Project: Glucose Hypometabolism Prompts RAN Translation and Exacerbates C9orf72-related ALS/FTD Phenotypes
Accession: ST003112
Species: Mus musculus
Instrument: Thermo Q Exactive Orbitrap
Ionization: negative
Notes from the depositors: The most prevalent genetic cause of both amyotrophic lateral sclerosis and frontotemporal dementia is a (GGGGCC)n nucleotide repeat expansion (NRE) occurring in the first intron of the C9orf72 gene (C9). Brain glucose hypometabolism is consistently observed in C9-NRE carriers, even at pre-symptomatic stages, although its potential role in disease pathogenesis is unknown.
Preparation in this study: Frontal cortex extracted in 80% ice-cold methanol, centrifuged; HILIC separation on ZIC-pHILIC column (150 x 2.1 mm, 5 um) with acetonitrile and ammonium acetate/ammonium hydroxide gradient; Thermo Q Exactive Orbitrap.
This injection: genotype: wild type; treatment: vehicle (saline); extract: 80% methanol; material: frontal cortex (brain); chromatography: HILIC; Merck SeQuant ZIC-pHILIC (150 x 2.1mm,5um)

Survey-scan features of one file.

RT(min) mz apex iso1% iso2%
4.57 263.044 4.7e4 - -
4.57 112.987 4.3e4 - -
4.60 227.067 2.0e5 10 -
4.60 287.088 1.3e5 13 -
4.60 290.063 4.7e4 - -
4.60 122.072 3.4e4 - -
4.60 128.031 2.5e4 - -
4.62 119.030 2.8e4 - -
4.62 141.012 1.9e4 - -
4.62 111.016 1.9e4 - -
4.62 265.041 1.8e4 - -
4.69 197.852 2.6e4 - -
4.71 170.833 2.1e5 - -
4.71 116.035 2.0e5 - -
4.71 168.836 1.3e5 - -
4.71 172.830 1.1e5 9 39
4.71 151.012 5.3e4 - -
4.71 112.017 4.9e4 - -
4.71 147.946 4.2e4 - -
4.71 141.011 1.9e4 - -
4.73 195.855 2.6e4 - -
4.73 133.992 2.3e4 - -
4.75 193.023 8.2e4 - -
4.75 203.092 3.3e4 - -
4.78 295.068 4.9e4 - -
4.80 205.071 2.1e4 - -
4.82 192.066 3.7e4 - -
4.82 119.001 1.8e4 - -
4.84 147.066 3.2e4 - -
4.84 132.982 2.5e4 - -
4.84 315.106 2.0e4 - -
4.87 128.030 2.3e4 - -
4.91 220.065 4.8e4 - -
4.91 246.098 2.0e4 - -
4.93 159.102 3.4e4 - -
4.93 149.944 2.1e4 - -
4.96 119.000 2.1e4 - -
4.98 262.955 2.1e4 - -
4.98 141.011 2.0e4 - -
5.02 466.051 2.4e4 - -
5.02 328.984 2.2e4 - -
5.04 448.040 4.4e4 - -
5.04 94.990 4.4e4 - -
5.04 388.073 2.9e4 - -
5.04 133.052 2.4e4 - -
5.04 530.043 2.3e4 - -
5.06 124.007 2.3e4 - -
5.06 142.957 1.9e4 - -
5.06 188.056 1.8e4 - -
5.08 237.091 4.4e4 - -
5.08 263.012 4.1e4 - -
5.08 128.031 2.4e4 - -
5.08 145.062 2.0e4 - -
5.08 140.072 1.9e4 - -
5.08 152.046 1.8e4 - -
5.10 205.035 8.9e4 - -
5.10 125.900 6.2e4 - -
5.10 119.039 3.4e4 - -
5.10 119.031 3.3e4 - -
5.10 122.022 3.2e4 - -
5.10 201.124 1.9e4 - -
5.10 153.067 1.8e4 - -
5.10 199.061 1.8e4 - -
5.12 161.045 1.1e5 - -
5.12 105.019 1.0e5 - -
5.12 116.972 8.4e4 - -
5.12 134.039 4.5e4 - -
5.12 127.897 2.8e4 - -
5.14 188.093 9.4e4 - -
5.14 185.056 4.5e4 - -
5.14 466.101 3.5e4 - -
5.14 324.048 3.4e4 - -
5.14 615.188 3.3e4 - -
5.14 148.044 2.9e4 - -
5.14 142.014 2.6e4 - -
5.14 232.979 2.6e4 - -
5.14 185.045 2.5e4 - -
5.14 83.014 2.3e4 - -
5.16 134.041 1.5e5 - -
5.16 134.087 7.4e4 - -
5.16 544.179 3.6e4 - -
5.16 441.119 3.5e4 - -
5.16 310.097 2.8e4 - -
5.16 272.057 2.5e4 - -
5.16 302.051 2.4e4 - -
5.16 88.988 2.4e4 - -
5.18 266.074 7.3e4 - -
5.18 350.071 6.3e4 - -
5.18 173.045 5.7e4 - -
5.18 231.134 4.7e4 - -
5.18 302.048 4.3e4 - -
5.18 452.078 2.9e4 - -
5.18 238.994 2.8e4 - -
5.18 455.189 2.8e4 - -
5.18 326.922 2.1e4 - -
5.20 638.162 1.3e5 - -
5.20 370.074 1.0e5 - -
5.20 807.272 7.9e4 - -
5.20 436.194 5.7e4 - -
5.20 125.900 4.7e4 - -
5.20 328.063 4.6e4 - -
5.20 816.255 4.4e4 - -
5.20 498.141 4.1e4 - -
5.20 623.174 3.8e4 - -
5.20 175.044 3.6e4 - -
5.20 364.106 3.1e4 - -
5.20 197.057 3.0e4 - -
5.22 147.030 2.4e5 - -
5.22 267.086 2.1e5 - -
5.22 81.529 1.9e5 - -
5.22 191.020 1.9e5 - -
5.22 107.036 1.1e5 - -
5.22 352.105 9.4e4 - -
5.22 559.181 7.0e4 - -
5.22 83.025 6.7e4 - -
5.22 409.117 6.7e4 - -
5.22 231.044 6.4e4 - -
5.22 424.089 6.2e4 - -
5.22 380.082 5.1e4 - -
5.22 139.007 4.7e4 - -
5.24 116.035 2.1e5 - -
5.24 288.072 1.2e5 - -
5.24 636.163 1.2e5 - -
5.24 364.066 8.2e4 18 -
5.24 309.096 6.1e4 - -
5.24 239.140 4.6e4 - -
5.24 313.090 4.3e4 - -
5.24 294.993 3.9e4 - -
5.24 188.002 3.7e4 - -
5.24 241.217 2.8e4 - -
5.24 305.060 2.8e4 - -
5.26 326.084 1.7e5 - -
5.26 178.051 1.3e5 - -
5.26 134.051 1.1e5 - -
5.26 326.142 1.1e5 - -
5.26 126.936 1.0e5 - -
5.26 237.124 9.1e4 - -
5.26 128.933 8.9e4 - -
5.26 266.101 7.1e4 - -
5.26 719.163 4.4e4 - -
5.26 149.027 4.3e4 - -
5.26 332.061 4.2e4 - -
5.26 134.056 4.1e4 - -
5.26 118.969 3.9e4 - -
5.26 408.101 3.7e4 - -
5.26 504.221 3.7e4 - -
5.26 187.061 3.5e4 - -
5.26 639.161 3.3e4 - -
5.26 384.151 3.3e4 - -
5.26 325.306 1.9e4 - -
5.28 134.052 1.5e5 - -
5.28 555.167 5.5e4 - -
5.28 395.132 5.0e4 - -
5.28 122.033 3.6e4 - -
5.28 181.062 3.1e4 - -
5.28 394.034 3.0e4 - -
5.28 810.273 3.0e4 - -
5.28 126.056 2.9e4 - -
5.28 356.121 2.9e4 - -
5.28 157.062 2.7e4 - -
5.30 430.095 1.5e5 23 -
5.30 349.096 1.1e5 - -
5.30 326.260 9.8e4 - -
5.30 170.997 9.4e4 - -
5.30 134.007 8.2e4 - -
5.30 238.108 4.4e4 - -
5.30 271.105 3.7e4 - -
5.30 593.206 3.1e4 - -
5.30 109.029 3.0e4 - -
5.30 105.017 2.5e4 - -
5.30 311.169 2.3e4 - -
5.30 452.078 2.2e4 - -
5.32 490.117 7.0e4 - -
5.32 305.023 6.8e4 - -
5.32 134.089 5.8e4 - -
5.32 143.021 4.3e4 - -
5.32 212.075 2.8e4 - -
5.32 273.091 2.5e4 - -
5.34 392.138 2.9e5 17 -
5.34 391.142 7.3e4 - -
5.34 126.905 1.9e4 - -
5.36 134.042 9.9e4 - -
5.36 119.030 3.6e4 - -
5.36 387.026 2.9e4 - -
5.36 176.035 1.7e4 - -
5.38 446.069 3.2e4 - -
5.38 128.039 2.9e4 - -
5.38 262.955 2.9e4 - -
5.38 227.140 1.9e4 - -
5.38 240.080 1.8e4 - -
5.40 223.020 2.1e5 7 -
5.40 299.006 6.1e4 - -
5.40 401.144 4.6e4 - -
5.40 158.989 3.1e4 - -
5.40 149.035 2.0e4 - -
5.42 170.024 1.4e5 - -
5.42 263.012 4.9e4 - -
5.42 448.040 4.7e4 - -
5.42 530.043 2.1e4 - -
5.42 192.066 1.9e4 - -
5.44 116.035 2.2e5 - -
5.44 172.021 5.0e4 - -
5.44 128.030 2.6e4 - -
5.44 345.015 2.3e4 - -
5.44 124.991 1.9e4 - -
5.44 119.070 1.9e4 - -
5.44 283.028 1.8e4 - -
5.46 197.043 2.1e5 6 -
5.46 119.039 3.0e4 - -
5.46 111.056 3.0e4 - -
5.46 128.040 2.8e4 - -
5.46 172.830 2.3e4 - -
5.46 220.944 1.7e4 - -
5.48 218.049 3.8e4 - -
5.48 143.991 2.9e4 - -
5.50 246.981 7.1e4 - -
5.50 170.833 4.8e4 - -
5.50 328.984 2.7e4 - -
5.50 286.973 2.3e4 - -
5.50 466.050 2.3e4 - -
5.50 137.967 1.8e4 - -
5.53 168.836 2.8e4 - -
5.55 381.008 2.2e4 - -
5.57 175.097 2.7e4 - -
5.57 112.987 2.3e4 - -
5.59 141.011 2.2e4 - -
5.63 125.900 5.1e4 - -
5.63 112.047 2.3e4 - -
5.68 99.006 2.5e5 7 -
5.68 123.902 1.6e5 - -
5.70 146.028 1.3e5 - -
5.70 113.049 6.3e4 - -
5.72 174.023 4.6e4 - -
5.74 181.009 8.8e4 - -
5.74 340.924 3.9e4 - -
5.74 280.957 1.9e4 - -
5.74 422.927 1.8e4 - -
5.76 176.038 1.6e5 - -
5.79 141.011 2.4e4 - -
5.81 276.931 1.9e4 - -
5.85 251.078 2.0e4 - -
5.85 187.109 2.0e4 - -
5.87 127.040 8.8e4 12 -
5.90 119.030 3.1e4 - -
5.90 159.102 2.1e4 - -
5.90 363.021 1.8e4 - -
5.92 118.918 1.7e5 - -
5.92 429.050 4.6e4 - -
5.92 128.030 2.9e4 - -
5.92 244.965 1.8e4 - -
5.92 306.075 1.8e4 - -
5.94 385.086 4.2e4 - -
5.94 413.168 3.3e4 - -
5.94 362.988 3.1e4 - -
5.94 673.119 2.4e4 - -
5.94 280.036 2.3e4 - -
5.94 360.998 2.2e4 - -
5.94 518.145 2.1e4 - -
5.96 494.121 1.6e5 - -
5.96 152.035 8.1e4 - -
5.96 147.066 7.4e4 - -
5.96 341.039 7.3e4 - -
5.96 591.117 6.9e4 27 -
5.96 116.928 5.1e4 - -
5.96 269.059 3.2e4 - -
5.96 279.055 2.8e4 - -
5.96 279.023 2.4e4 - -
5.96 452.134 2.3e4 - -
5.96 135.020 2.1e4 - -
5.98 200.056 1.2e5 - -
5.98 509.113 1.2e5 21 -
5.98 244.059 9.2e4 - -
5.98 347.047 7.0e4 - -
5.98 531.096 4.5e4 - -
5.98 607.091 2.4e4 - -
5.98 481.193 2.2e4 - -
5.98 775.164 2.0e4 - -
5.98 299.161 1.8e4 - -
6.00 170.833 2.7e5 - -
6.00 168.836 1.8e5 - -
6.00 407.068 1.6e5 16 -
6.00 172.830 1.4e5 11 47
6.00 435.089 3.6e4 - -
6.00 454.150 3.5e4 - -
6.00 289.067 3.3e4 - -
6.00 301.021 3.2e4 - -
6.00 443.075 3.0e4 - -
6.00 525.087 2.8e4 - -
6.00 401.051 2.8e4 - -
6.00 425.013 2.7e4 - -
6.00 172.098 2.0e4 - -
6.00 132.868 2.0e4 - -
6.00 195.855 2.0e4 - -
6.00 176.826 1.9e4 - -
6.00 145.087 1.9e4 - -
6.00 365.046 1.8e4 - -
6.02 147.946 5.5e4 - -
6.02 242.966 3.2e4 - -
6.02 423.043 2.7e4 - -
6.02 489.072 2.5e4 - -
6.02 383.076 1.8e4 - -
6.02 372.104 1.8e4 - -
6.05 219.175 5.6e4 - -
6.05 343.095 2.2e4 - -
6.05 192.103 1.9e4 - -
6.07 378.061 1.0e5 15 -
6.07 341.084 4.1e4 - -
6.11 137.035 2.1e5 6 -
6.11 245.077 7.7e4 - -
6.11 305.099 3.8e4 - -
6.11 397.055 3.3e4 - -
6.11 195.087 2.4e4 - -
6.13 191.073 8.6e4 - -
6.13 483.086 5.5e4 - -
6.13 401.082 4.9e4 - -
6.13 138.056 3.4e4 - -
6.13 190.077 2.3e4 - -
6.13 141.011 2.3e4 - -
6.17 152.986 9.4e4 - -
6.17 145.025 2.2e4 - -
6.17 129.032 1.8e4 - -
6.20 128.040 2.6e4 - -
6.20 119.000 2.3e4 - -
6.20 413.010 2.1e4 - -
6.22 457.058 7.3e4 20 -
6.22 134.991 6.4e4 - -
6.22 135.074 6.3e4 - -
6.22 135.024 4.2e4 - -
6.22 119.039 3.7e4 - -
6.22 233.008 3.0e4 - -
6.22 141.022 2.6e4 - -
6.22 172.061 2.4e4 - -
6.22 428.122 2.1e4 - -
6.22 274.993 2.0e4 - -
6.22 233.103 2.0e4 - -
6.22 194.987 1.9e4 - -
6.24 112.999 2.1e5 - -
6.24 171.008 1.3e5 - -
6.24 220.009 1.2e5 - -
6.24 309.025 1.0e5 11 -
6.24 192.990 7.1e4 - -
6.24 391.029 5.7e4 - -
6.24 217.119 5.0e4 - -
6.24 202.053 3.5e4 - -
6.24 451.041 3.1e4 - -
6.24 369.037 2.5e4 - -
6.24 198.027 2.3e4 - -
6.24 169.050 2.2e4 - -
6.24 302.066 2.1e4 - -
6.24 315.033 1.8e4 - -
6.26 136.028 2.9e5 5 -
6.26 191.082 2.2e5 10 -
6.26 271.070 1.3e5 - -
6.26 533.075 5.7e4 19 -
6.26 173.005 4.4e4 - -
6.26 473.032 2.3e4 - -
6.26 251.003 2.0e4 - -
6.26 473.053 1.9e4 - -
6.26 412.970 1.8e4 - -
6.28 397.036 5.7e4 - -
6.28 451.072 4.1e4 - -
6.28 346.119 3.6e4 - -
6.28 92.025 2.5e4 - -
6.28 504.139 2.2e4 - -
6.28 549.049 1.8e4 - -
6.28 195.052 1.8e4 - -
6.28 127.997 1.8e4 - -
6.30 192.033 2.0e5 7 -
6.30 135.026 1.2e5 - -
6.30 135.027 7.9e4 - -
6.30 533.043 1.8e4 - -
6.32 212.002 8.0e4 - -
6.32 309.047 3.6e4 - -
6.32 258.921 3.4e4 - -
6.32 315.011 3.2e4 - -
6.32 294.048 2.3e4 - -
6.32 239.016 2.0e4 - -
6.32 121.004 1.9e4 - -
6.34 299.037 2.6e5 10 -
6.34 148.906 8.2e4 - -
6.34 375.023 3.6e4 - -
6.34 198.954 2.5e4 - -
6.34 359.046 1.9e4 - -
6.34 380.905 1.9e4 - -
6.37 96.970 2.1e5 - -
6.37 130.051 1.2e5 - -
6.37 98.967 6.3e4 - -
6.37 157.013 4.9e4 - -
6.37 276.931 3.8e4 - -
6.37 135.050 2.6e4 - -
6.37 336.993 2.4e4 - -
6.37 336.898 2.3e4 - -
6.37 119.046 1.7e4 - -
6.39 321.019 1.1e5 - -
6.39 170.833 7.1e4 - -
6.39 168.836 4.7e4 - -
6.39 128.030 2.5e4 - -
6.41 172.830 3.6e4 - -
6.41 403.022 2.0e4 - -
6.43 132.868 1.9e4 - -
